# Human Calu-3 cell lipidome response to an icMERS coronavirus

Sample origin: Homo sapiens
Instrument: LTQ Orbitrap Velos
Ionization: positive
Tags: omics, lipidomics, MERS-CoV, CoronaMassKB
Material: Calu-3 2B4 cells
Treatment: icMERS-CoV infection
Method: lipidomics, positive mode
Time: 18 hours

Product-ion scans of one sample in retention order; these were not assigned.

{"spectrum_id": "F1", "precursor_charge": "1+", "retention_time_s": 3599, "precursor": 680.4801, "moz": [662.7009, 624.5388, 663.6864, 622.6545, 644.5073, 608.6503, 623.4271, 628.6442, 602.7609, 671.8911, 620.6127, 535.4695, 583.6399, 665.0395, 508.5782, 366.0321, 463.4599, 636.6024], "int": [999, 428, 366, 346, 195, 175, 132, 108, 100, 99, 96, 93, 92, 89, 80, 76, 76, 69]}

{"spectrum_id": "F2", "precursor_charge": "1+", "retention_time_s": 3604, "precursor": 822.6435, "moz": [681.7051, 184.0265, 763.7023, 762.7552, 639.6409, 724.8139], "int": [999, 544, 305, 38, 26, 21]}

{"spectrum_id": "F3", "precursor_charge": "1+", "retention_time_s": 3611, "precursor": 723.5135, "moz": [184.0736, 146.9819, 185.0771, 186.0781, 599.4918, 577.5055, 577.5788, 340.0055, 97.1003, 265.2558, 476.3318, 456.9118, 341.2447, 615.7018, 202.0732, 440.4656], "int": [999, 519, 266, 175, 94, 94, 54, 41, 30, 29, 25, 25, 25, 24, 24, 22]}

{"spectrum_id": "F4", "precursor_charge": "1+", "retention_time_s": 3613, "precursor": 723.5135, "moz": [599.6301, 577.6465, 184.0493, 664.5519, 706.6025, 705.7597, 665.6382, 681.6652, 600.6463, 625.6665, 663.7304, 578.5981, 185.0788, 627.6375, 641.5949, 386.4058, 704.7908, 459.3962], "int": [999, 514, 175, 162, 161, 117, 99, 97, 69, 69, 44, 40, 36, 34, 31, 27, 27, 26]}

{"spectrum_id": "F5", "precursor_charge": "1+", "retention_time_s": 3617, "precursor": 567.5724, "moz": [328.4063, 548.6523, 311.3730, 283.3407, 549.6779, 329.3880, 301.3724, 312.3845, 284.3389], "int": [999, 944, 843, 750, 244, 129, 84, 78, 62]}

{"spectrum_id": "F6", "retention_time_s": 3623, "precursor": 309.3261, "moz": [309.3269, 309.3846], "int": [999, 7]}

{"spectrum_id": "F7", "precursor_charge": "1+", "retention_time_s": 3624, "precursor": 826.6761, "moz": [184.0736, 685.5543, 783.5300, 222.0144, 164.0090, 120.9667, 185.0771, 487.2242, 643.5815, 627.5339, 335.3318, 767.5859, 605.5489, 167.9795, 186.0789, 125.0002, 703.5628, 459.4456], "int": [999, 218, 207, 151, 112, 101, 100, 76, 60, 60, 55, 53, 47, 32, 32, 25, 21, 21]}

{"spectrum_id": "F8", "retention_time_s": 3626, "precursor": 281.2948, "moz": [265.2679, 247.2293, 264.3299, 163.1632, 111.1423, 137.0191, 141.8481, 135.1196, 151.1531, 184.2325, 177.1906, 170.2165, 156.1784, 128.0943, 139.0719, 195.1809, 108.9712, 81.0919], "int": [999, 487, 242, 79, 67, 62, 58, 51, 51, 45, 36, 32, 31, 29, 28, 28, 25, 23]}

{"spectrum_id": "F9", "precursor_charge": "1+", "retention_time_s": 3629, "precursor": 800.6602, "moz": [183.9860, 782.7072, 659.6104, 757.5833, 184.9589, 620.7188, 782.0033, 741.6240, 186.0144, 740.6354, 658.6836, 615.7109, 758.5636, 738.5389], "int": [999, 433, 275, 217, 179, 90, 68, 43, 42, 41, 39, 31, 23, 22]}

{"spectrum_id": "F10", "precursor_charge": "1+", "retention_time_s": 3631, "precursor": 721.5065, "moz": [183.9973, 185.0347, 703.7115, 597.6168, 661.6661, 580.7255, 663.6952], "int": [999, 100, 76, 33, 30, 27, 22]}

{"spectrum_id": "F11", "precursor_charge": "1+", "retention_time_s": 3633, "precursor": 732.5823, "moz": [184.0736, 340.2931, 368.3246, 339.2897, 341.2961, 369.3273, 367.3214, 393.2962, 365.2652, 392.2930, 394.2999, 295.3190, 364.2616, 294.3145, 366.2680, 267.2880, 95.0854, 109.1012], "int": [999, 726, 535, 458, 414, 404, 299, 109, 92, 65, 62, 59, 55, 52, 45, 43, 41, 40]}

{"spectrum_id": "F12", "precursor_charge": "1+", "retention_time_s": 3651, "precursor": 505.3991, "moz": [487.5456, 488.4699, 447.3365, 445.4024, 497.2506, 463.5460, 109.1058, 417.4694, 193.1824, 475.5103, 299.3676, 137.0280, 267.2478, 449.4408, 123.1503, 291.2590, 325.2402, 473.5565], "int": [999, 124, 85, 68, 65, 60, 53, 48, 45, 41, 38, 37, 36, 35, 33, 30, 27, 26]}

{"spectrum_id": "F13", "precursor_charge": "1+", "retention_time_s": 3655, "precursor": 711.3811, "moz": [337.2809, 694.2545, 339.9560, 612.6246, 590.5168, 591.6412, 441.2133, 442.3650, 613.5571, 692.8251, 564.6779, 586.6752], "int": [999, 589, 276, 176, 168, 98, 81, 69, 48, 43, 37, 24]}

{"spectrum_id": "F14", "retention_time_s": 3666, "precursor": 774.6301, "moz": [184.0736, 185.0771, 186.0778], "int": [999, 153, 47]}

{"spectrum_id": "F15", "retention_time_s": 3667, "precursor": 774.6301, "moz": [183.9825, 774.6304, 184.9763, 731.6276, 505.3929, 185.9612, 504.3842], "int": [999, 430, 169, 47, 44, 36, 26]}

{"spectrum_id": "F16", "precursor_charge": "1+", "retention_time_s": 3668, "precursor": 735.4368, "moz": [379.3867, 718.3102, 361.3970, 321.9909, 611.6288, 183.9984, 589.6214, 593.7519, 594.7198, 716.9523, 379.9897, 637.7236], "int": [999, 381, 333, 255, 141, 132, 93, 61, 57, 44, 42, 35]}

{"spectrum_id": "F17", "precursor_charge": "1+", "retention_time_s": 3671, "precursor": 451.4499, "moz": [398.3445, 265.3139, 195.2110, 209.2428, 125.1162, 223.2687, 149.1734, 237.2799, 177.2079, 139.1488, 163.1964, 153.1513, 251.2890, 181.2111, 191.2476, 167.1496, 205.2399, 123.1332], "int": [999, 805, 791, 783, 751, 741, 732, 713, 700, 689, 688, 677, 671, 665, 650, 638, 627, 617]}

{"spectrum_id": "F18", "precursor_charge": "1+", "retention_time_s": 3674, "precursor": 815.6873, "moz": [183.9661, 184.9581, 797.7246, 185.9755, 630.6357], "int": [999, 257, 249, 72, 20]}

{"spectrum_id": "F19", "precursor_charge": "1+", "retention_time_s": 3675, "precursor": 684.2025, "moz": [341.0180, 359.0289, 355.0704, 221.0846, 429.0887, 225.0432, 149.0450, 285.0099, 281.0514, 400.9848, 239.0952, 299.0621, 266.9994, 475.0036, 223.0640, 207.0326, 147.0657, 418.9956], "int": [999, 833, 713, 462, 431, 316, 295, 194, 173, 168, 142, 135, 84, 77, 75, 72, 68, 51]}

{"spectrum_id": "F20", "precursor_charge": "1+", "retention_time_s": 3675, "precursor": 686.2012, "moz": [343.0159, 341.0180, 361.0264, 359.0290, 221.0845, 357.0679, 355.0705, 149.0450, 431.0878, 342.0184, 360.0295, 225.0434, 356.0708, 429.0887, 239.0954, 223.0804, 285.0097, 402.9831], "int": [999, 905, 767, 729, 663, 637, 598, 589, 488, 472, 428, 397, 334, 241, 231, 231, 229, 210]}

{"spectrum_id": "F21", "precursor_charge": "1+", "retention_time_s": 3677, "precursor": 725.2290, "moz": [364.2639, 681.6400, 707.7136, 600.6342, 365.3280, 361.3751, 362.3875, 682.6229, 706.7090, 708.5828, 666.6361, 578.6734, 601.6203, 669.5939, 577.5781, 665.5296, 627.7145, 266.3151], "int": [999, 664, 604, 350, 324, 302, 231, 213, 212, 189, 152, 145, 128, 125, 84, 79, 75, 72]}

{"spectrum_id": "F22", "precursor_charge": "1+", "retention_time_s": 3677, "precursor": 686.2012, "moz": [343.0158, 361.0264, 357.0682, 221.0847, 149.0450, 344.0163, 223.0807, 345.0139, 362.0270, 431.0872, 341.0177, 342.0182, 363.0242, 360.0294, 359.0345, 225.0438, 356.0711, 358.0688], "int": [999, 844, 631, 447, 432, 422, 380, 378, 367, 360, 355, 351, 331, 314, 309, 290, 263, 262]}

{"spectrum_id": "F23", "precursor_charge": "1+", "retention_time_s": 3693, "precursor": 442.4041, "moz": [338.4168, 424.4679, 425.4817, 368.4558], "int": [999, 233, 127, 70]}

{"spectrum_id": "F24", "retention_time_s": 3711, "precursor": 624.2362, "moz": [221.0847, 295.1034, 225.0433, 239.0954, 149.0450, 281.0515, 369.1222, 299.0621, 207.0326, 605.6443, 147.0659, 355.0701, 313.1147, 167.0553, 209.0123, 359.0296, 341.0180], "int": [999, 507, 506, 372, 341, 265, 231, 199, 139, 92, 80, 77, 57, 42, 34, 24, 24]}

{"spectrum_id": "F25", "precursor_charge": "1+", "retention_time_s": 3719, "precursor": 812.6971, "moz": [632.6349, 184.0736, 207.9984, 284.2951, 146.9817, 605.5507, 266.2849, 302.3055, 627.5342, 120.9662, 628.5998, 614.6282, 629.6016, 341.3057, 95.0850, 607.5579, 366.3723, 555.2065], "int": [999, 911, 390, 284, 167, 92, 90, 80, 78, 63, 61, 51, 50, 38, 36, 32, 30, 25]}

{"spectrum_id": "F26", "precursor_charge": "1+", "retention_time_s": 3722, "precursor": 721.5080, "moz": [184.0028, 703.6381, 184.9949, 661.7458, 580.6292, 702.7992, 686.8399, 381.4366, 685.7462, 660.6106, 663.7665, 647.6431, 623.6472, 649.7897, 537.7051], "int": [999, 138, 103, 93, 81, 53, 41, 38, 32, 31, 29, 24, 23, 21, 21]}

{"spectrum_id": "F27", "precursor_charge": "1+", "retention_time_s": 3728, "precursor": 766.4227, "moz": [184.0735, 164.0083, 146.9819, 723.5332, 120.9661, 707.4999, 668.4734, 603.5730, 279.2679, 625.5569, 321.3153, 441.2386, 135.1173, 295.3182, 561.5287, 97.1011, 121.1011, 307.2980], "int": [999, 196, 176, 134, 125, 86, 85, 50, 50, 42, 38, 32, 31, 30, 30, 29, 27, 25]}

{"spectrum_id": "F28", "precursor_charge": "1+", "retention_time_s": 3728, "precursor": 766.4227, "moz": [723.6304, 707.6070, 668.5801, 184.0054, 625.6356, 748.7744, 643.7303, 428.3922, 749.7028, 603.6926, 414.3638, 619.7352, 641.7874, 747.9668, 583.6967, 406.4426, 642.6815, 561.7056], "int": [999, 779, 196, 195, 129, 55, 48, 47, 44, 42, 35, 31, 30, 29, 27, 26, 26, 23]}

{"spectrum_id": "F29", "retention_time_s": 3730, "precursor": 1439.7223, "moz": [1421.4857, 1422.3297, 1029.8234, 813.7340, 737.6295, 943.0215, 876.4899, 789.9377, 1344.7487, 612.0101, 1270.5610, 539.0664, 1269.2312, 528.4260, 839.7059, 797.0244, 610.7046, 719.9739], "int": [999, 938, 568, 442, 401, 355, 354, 317, 305, 301, 298, 297, 214, 193, 193, 128, 118, 85]}

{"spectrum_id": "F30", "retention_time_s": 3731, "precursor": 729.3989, "moz": [712.5041, 355.3906, 711.7451, 342.1718, 335.3774, 390.3317, 713.3251, 668.7781, 343.1465, 669.6125, 188.0903, 391.4813, 364.4362, 341.0948, 344.1838, 623.5155, 258.2294, 566.7191], "int": [999, 407, 301, 271, 191, 165, 151, 135, 105, 98, 78, 66, 66, 65, 62, 58, 45, 45]}

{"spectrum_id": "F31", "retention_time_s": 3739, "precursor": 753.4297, "moz": [628.7619, 629.7603, 709.6069, 392.3333, 710.6583, 393.4644, 735.6913, 414.4634, 655.7857, 362.3145, 612.6984, 361.4329, 365.3171, 736.5961, 364.2913, 630.7384, 164.0343, 693.8480], "int": [999, 580, 312, 300, 263, 237, 120, 66, 64, 58, 53, 47, 31, 30, 27, 23, 23, 21]}

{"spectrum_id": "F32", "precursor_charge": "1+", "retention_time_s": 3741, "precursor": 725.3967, "moz": [351.4135, 708.3088, 333.3790, 340.0753, 707.0474, 167.1702, 706.2465, 263.2654], "int": [999, 519, 254, 238, 24, 23, 22, 20]}

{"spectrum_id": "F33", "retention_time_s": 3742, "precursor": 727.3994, "moz": [351.3159, 710.5751, 352.3914, 709.8862, 340.1191, 709.0125, 342.1410, 340.9891, 684.7350, 669.8830, 668.6575, 565.3093, 193.1115, 167.0365, 364.3252, 707.9893, 181.1091, 376.6614], "int": [999, 640, 567, 318, 201, 127, 117, 103, 71, 68, 62, 52, 48, 45, 39, 35, 34, 32]}

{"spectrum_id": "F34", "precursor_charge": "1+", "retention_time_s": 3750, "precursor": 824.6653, "moz": [683.6443, 183.9605, 765.5834, 764.6747], "int": [999, 258, 104, 34]}

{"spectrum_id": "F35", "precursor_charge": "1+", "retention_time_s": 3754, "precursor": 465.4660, "moz": [411.4631, 391.4016, 373.3856, 393.4312, 375.3987], "int": [999, 153, 45, 31, 29]}

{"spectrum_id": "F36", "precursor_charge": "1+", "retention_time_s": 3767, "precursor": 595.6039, "moz": [311.3705, 328.4066, 327.4013, 577.7262, 329.3942, 576.7477, 312.3566], "int": [999, 557, 342, 231, 229, 141, 130]}

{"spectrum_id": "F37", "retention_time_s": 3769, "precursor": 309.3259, "moz": [309.3268, 309.2527, 309.2690, 309.3843], "int": [999, 7, 7, 6]}

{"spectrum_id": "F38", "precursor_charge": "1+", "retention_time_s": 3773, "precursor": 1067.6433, "moz": [899.4566, 955.5189, 843.3936, 787.3311, 1011.5803], "int": [999, 977, 860, 175, 167]}

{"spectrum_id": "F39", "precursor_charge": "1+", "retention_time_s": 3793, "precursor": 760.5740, "moz": [184.0076, 393.3464, 421.3972, 392.3301, 619.7130, 742.7181, 365.2944, 420.3725, 364.3079, 422.3849, 394.3523, 368.3567, 741.7559, 396.4146, 366.3294, 367.3325, 340.3304, 397.4100], "int": [999, 645, 527, 458, 412, 365, 349, 335, 304, 291, 276, 194, 159, 148, 138, 122, 111, 96]}

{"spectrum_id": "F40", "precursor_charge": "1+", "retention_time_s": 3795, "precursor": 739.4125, "moz": [365.3746, 722.2950, 347.3838, 340.0380, 592.7012, 614.6843, 640.7281, 618.6656, 720.9041, 370.4410, 641.7012, 619.6462, 593.8063, 615.6947], "int": [999, 423, 322, 213, 117, 111, 106, 98, 47, 45, 35, 35, 24, 21]}

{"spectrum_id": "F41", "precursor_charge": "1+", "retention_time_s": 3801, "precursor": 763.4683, "moz": [407.4163, 389.4130, 183.9695, 746.4958, 322.0667, 745.7932, 621.7565, 665.6463, 617.7403, 185.0646, 744.7670, 639.6358, 622.7494, 578.7172, 643.6821], "int": [999, 410, 263, 217, 208, 85, 58, 48, 43, 43, 43, 43, 40, 34, 25]}

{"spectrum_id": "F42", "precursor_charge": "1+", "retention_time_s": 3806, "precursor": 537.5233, "moz": [519.5561, 281.2914, 520.3090, 351.3864, 297.3233, 225.1862, 299.3207, 282.2438, 155.1203, 504.1281, 141.0585, 127.1103, 169.1617, 239.2180, 397.4546, 183.2048, 501.6549, 425.4383], "int": [999, 897, 361, 256, 256, 249, 166, 148, 143, 136, 113, 110, 109, 101, 96, 89, 85, 84]}

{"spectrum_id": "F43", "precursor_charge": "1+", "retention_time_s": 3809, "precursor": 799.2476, "moz": [739.6140, 183.9647, 740.6298, 781.7688, 738.5911, 780.8950, 657.7255, 497.4648, 755.6235, 658.7083, 741.7848, 756.5911, 591.6645, 617.7751, 593.6675, 763.7482, 711.7891, 710.8430], "int": [999, 597, 208, 125, 123, 104, 51, 49, 43, 42, 35, 25, 25, 24, 23, 23, 22, 21]}

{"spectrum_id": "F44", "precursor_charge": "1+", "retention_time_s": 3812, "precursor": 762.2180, "moz": [184.0735, 185.0771, 149.0449, 283.0484, 281.0514, 301.0594, 343.0157, 417.0348, 361.0262, 282.0516, 357.0681, 221.0847, 151.0416, 299.0622, 300.0632, 225.0429, 342.0187, 418.0352], "int": [999, 132, 124, 99, 90, 86, 82, 73, 68, 65, 63, 58, 55, 55, 46, 46, 44, 39]}

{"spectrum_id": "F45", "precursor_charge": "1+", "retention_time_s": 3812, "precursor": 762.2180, "moz": [620.6790, 183.9881, 505.1352, 507.1081, 283.0160, 281.0088, 506.1002, 431.0870, 282.0229, 433.1052, 621.6845, 432.0828, 283.9933, 301.0181, 285.0635, 745.0645, 299.9839, 504.1664], "int": [999, 925, 779, 770, 667, 461, 445, 445, 349, 316, 308, 275, 260, 209, 180, 154, 152, 143]}

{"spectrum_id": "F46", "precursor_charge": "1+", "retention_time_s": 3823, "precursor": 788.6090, "moz": [184.0107, 647.7621, 603.6569, 646.8018, 770.8855, 184.9532, 769.8841], "int": [999, 119, 64, 40, 37, 25, 25]}

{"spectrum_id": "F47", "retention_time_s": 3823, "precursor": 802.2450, "moz": [183.9966, 661.8219, 783.8712, 184.9848, 660.8539, 784.9895, 759.6579], "int": [999, 140, 103, 93, 49, 43, 39]}

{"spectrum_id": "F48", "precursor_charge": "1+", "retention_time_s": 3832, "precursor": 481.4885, "moz": [426.5035, 425.6580, 406.4861, 427.4458, 388.4762, 408.4970, 407.4709], "int": [999, 166, 160, 149, 43, 30, 26]}

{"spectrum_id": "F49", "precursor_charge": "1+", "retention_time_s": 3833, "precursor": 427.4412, "moz": [427.4442, 103.0754, 97.1012, 95.0854, 150.1360, 136.1202, 109.1015, 149.1329, 135.1171, 101.0596, 96.0889, 140.1152, 98.1037, 153.1273, 163.1482, 121.1021, 272.2657, 122.1054], "int": [999, 189, 186, 174, 167, 157, 144, 140, 123, 122, 120, 117, 108, 108, 108, 107, 103, 102]}

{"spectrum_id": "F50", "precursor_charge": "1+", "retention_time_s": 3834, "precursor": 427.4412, "moz": [315.3328, 301.3106, 407.4016, 343.3935, 314.3672, 329.3553, 300.3345, 286.3118, 328.3672, 287.2862, 357.3907, 258.2470, 244.2237, 273.2486, 272.2875, 230.1753, 371.4436, 342.3801], "int": [999, 940, 845, 833, 759, 754, 749, 735, 654, 653, 622, 619, 574, 567, 557, 504, 437, 431]}

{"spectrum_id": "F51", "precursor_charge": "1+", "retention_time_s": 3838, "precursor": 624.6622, "moz": [606.7675, 607.7596, 605.7479, 588.7739, 352.4153, 312.3472], "int": [999, 446, 167, 103, 88, 77]}

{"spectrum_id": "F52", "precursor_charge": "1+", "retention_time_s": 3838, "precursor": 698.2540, "moz": [221.0846, 225.0432, 149.0450, 281.0515, 299.0617, 239.0953, 207.0327, 311.2944, 147.0659, 312.2984, 295.1035, 167.0555, 209.0121, 355.0700, 285.0121, 359.0285, 266.9976, 341.0229], "int": [999, 854, 628, 423, 358, 330, 214, 167, 139, 130, 79, 78, 69, 44, 39, 28, 25, 23]}

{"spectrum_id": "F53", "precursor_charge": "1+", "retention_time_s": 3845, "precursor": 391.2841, "moz": [279.1339, 148.9976, 113.0552, 166.9699, 71.0715, 373.4079, 261.1169, 294.3351, 374.3760], "int": [999, 991, 363, 198, 138, 131, 119, 56, 23]}

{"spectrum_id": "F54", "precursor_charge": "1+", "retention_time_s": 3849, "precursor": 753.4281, "moz": [379.4322, 361.4102, 736.4051, 340.0383, 735.3345], "int": [999, 369, 278, 222, 59]}

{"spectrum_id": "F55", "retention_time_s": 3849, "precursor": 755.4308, "moz": [379.4565, 381.4083, 738.4513, 380.4003, 361.4144, 363.3376, 341.9930, 737.6853, 340.0751, 362.3238, 341.0654, 736.5614, 235.2129, 397.3561, 695.5760, 696.5305, 291.3157, 667.7045], "int": [999, 691, 521, 511, 365, 275, 198, 175, 156, 153, 77, 71, 28, 25, 25, 22, 22, 21]}

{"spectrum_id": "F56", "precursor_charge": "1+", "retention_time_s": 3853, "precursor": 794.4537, "moz": [184.0736, 735.5318, 146.9819, 164.0085, 751.5560, 589.5597, 307.3004, 120.9664, 611.5401, 264.2692, 185.0778], "int": [999, 121, 120, 60, 60, 41, 37, 32, 30, 25, 22]}

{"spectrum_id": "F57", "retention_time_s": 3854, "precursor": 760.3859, "moz": [184.0243, 619.7376, 505.2687, 742.8320, 420.4698], "int": [999, 168, 33, 26, 21]}

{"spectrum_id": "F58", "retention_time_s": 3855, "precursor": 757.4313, "moz": [380.4618, 363.3968, 739.8807, 740.5981, 697.6815, 713.6743, 342.0757, 672.6806, 340.2988, 280.2677, 683.7751, 390.2389, 710.9545, 393.4275, 668.8067, 384.8951, 343.0827, 281.2939], "int": [999, 883, 850, 524, 352, 278, 237, 140, 133, 132, 128, 123, 120, 115, 114, 112, 100, 97]}

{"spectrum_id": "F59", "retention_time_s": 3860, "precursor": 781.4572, "moz": [656.6241, 737.5464, 164.0084, 738.5491, 120.9661, 146.9819, 184.0734, 683.5965, 657.6251, 661.6110, 617.5884, 655.6201, 618.5927, 639.5671, 597.4835, 598.4879, 640.6263, 121.1012], "int": [999, 764, 605, 532, 259, 224, 223, 172, 163, 149, 147, 140, 113, 105, 93, 79, 69, 54]}

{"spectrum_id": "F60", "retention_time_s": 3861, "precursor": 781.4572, "moz": [656.7702, 737.6718, 640.8056, 738.7021, 657.8425, 639.7115, 721.6512, 683.6829, 763.7753, 722.6313, 655.7191, 420.3947, 421.3947, 392.4729, 414.3926, 442.3829, 762.9221, 393.3865], "int": [999, 931, 679, 593, 302, 257, 249, 207, 198, 145, 140, 134, 113, 101, 98, 94, 78, 77]}

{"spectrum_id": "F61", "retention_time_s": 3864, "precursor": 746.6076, "moz": [183.9853, 605.6371, 728.8782, 283.2273, 434.3219, 703.6559, 729.7594], "int": [999, 224, 67, 35, 30, 27, 22]}

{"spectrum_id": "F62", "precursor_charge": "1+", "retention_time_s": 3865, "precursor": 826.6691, "moz": [183.9640, 767.6676, 627.6032, 783.6317, 685.5743, 766.6856, 808.8203, 664.7705, 504.3889, 643.6970, 725.6785], "int": [999, 448, 189, 101, 94, 59, 58, 54, 32, 30, 27]}

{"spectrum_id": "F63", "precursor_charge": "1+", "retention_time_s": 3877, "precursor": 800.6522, "moz": [184.0168, 659.6968, 740.7852, 741.8599, 504.4161, 782.8789, 781.8616, 560.5990, 461.5355], "int": [999, 120, 109, 45, 44, 44, 39, 36, 23]}

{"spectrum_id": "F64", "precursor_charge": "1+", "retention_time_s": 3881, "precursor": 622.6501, "moz": [604.7020, 605.6632, 309.3197, 603.6649, 337.3581, 310.3030, 338.3843, 356.3743, 538.6572, 355.3917, 327.3190, 366.3761, 296.2889, 323.2881], "int": [999, 265, 187, 176, 167, 151, 129, 77, 74, 64, 56, 49, 38, 35]}

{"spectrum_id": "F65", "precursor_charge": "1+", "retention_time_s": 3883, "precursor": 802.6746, "moz": [661.7167, 184.0256, 184.9975, 784.8226], "int": [999, 943, 42, 20]}

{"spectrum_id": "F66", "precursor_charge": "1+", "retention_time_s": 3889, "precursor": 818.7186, "moz": [183.9994, 185.0164, 800.8541, 759.7159, 633.7455], "int": [999, 155, 124, 23, 21]}

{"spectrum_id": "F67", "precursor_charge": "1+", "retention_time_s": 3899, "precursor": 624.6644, "moz": [606.7134, 356.4095, 300.2954, 607.6993, 605.6896, 357.3639, 588.6851, 301.2780, 324.3456, 368.4362, 296.2527], "int": [999, 712, 483, 249, 243, 99, 84, 59, 49, 45, 38]}

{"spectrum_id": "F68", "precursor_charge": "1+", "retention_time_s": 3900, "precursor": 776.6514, "moz": [184.0303, 591.7018, 184.9086, 392.3430, 758.9431, 635.8442], "int": [999, 77, 59, 53, 36, 28]}

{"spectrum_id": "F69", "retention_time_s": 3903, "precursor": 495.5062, "moz": [478.6561, 439.3114, 440.4968, 441.5358, 268.3359, 477.5081, 240.2946, 383.2518, 437.5319, 435.3842], "int": [999, 621, 533, 522, 162, 100, 89, 34, 29, 21]}

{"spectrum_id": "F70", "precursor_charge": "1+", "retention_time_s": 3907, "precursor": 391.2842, "moz": [279.1900, 148.9330, 113.0765, 166.9757, 261.1272, 373.3496, 71.0622, 294.3223], "int": [999, 924, 266, 231, 131, 116, 101, 48]}

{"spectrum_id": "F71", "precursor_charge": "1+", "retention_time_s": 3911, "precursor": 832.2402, "moz": [355.0706, 221.0846, 281.0515, 299.0621, 149.0450, 341.0182, 415.0372, 285.0100, 184.0736, 359.0290, 225.0433, 239.0954, 400.9850, 266.9991, 344.9773, 147.0658, 429.0887, 326.9666], "int": [999, 428, 407, 328, 281, 228, 220, 211, 210, 188, 166, 154, 101, 97, 74, 70, 58, 45]}

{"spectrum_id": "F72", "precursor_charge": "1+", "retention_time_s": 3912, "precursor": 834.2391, "moz": [355.0705, 357.0682, 221.0845, 281.0514, 149.0450, 356.0706, 299.0621, 184.0734, 225.0430, 285.0097, 239.0953, 341.0172, 283.0489, 417.0365, 415.0374, 282.0521, 222.0848, 359.0282], "int": [999, 669, 645, 553, 537, 512, 416, 309, 261, 247, 240, 223, 200, 194, 173, 170, 160, 157]}

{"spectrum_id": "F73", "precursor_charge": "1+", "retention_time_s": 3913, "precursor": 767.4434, "moz": [393.4423, 750.2385, 375.4148, 707.6491, 340.0278, 642.7688, 620.7263, 708.7098, 669.6380, 643.7940, 711.7779, 748.8680, 621.7395, 668.7335, 392.4344, 184.0533, 647.6968, 646.8068], "int": [999, 399, 379, 195, 165, 139, 115, 94, 63, 55, 53, 38, 37, 34, 33, 30, 28, 24]}

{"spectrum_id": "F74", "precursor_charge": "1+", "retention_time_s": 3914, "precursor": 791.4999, "moz": [435.4850, 417.4474, 606.6454, 321.9815, 774.5644, 667.7004, 773.8889, 183.9897, 605.5944, 645.8100, 434.8481, 693.6963, 772.7529, 731.6892, 649.8745, 671.7726, 185.0060, 650.7891], "int": [999, 562, 372, 249, 150, 121, 116, 116, 107, 86, 73, 47, 40, 37, 32, 27, 23, 20]}
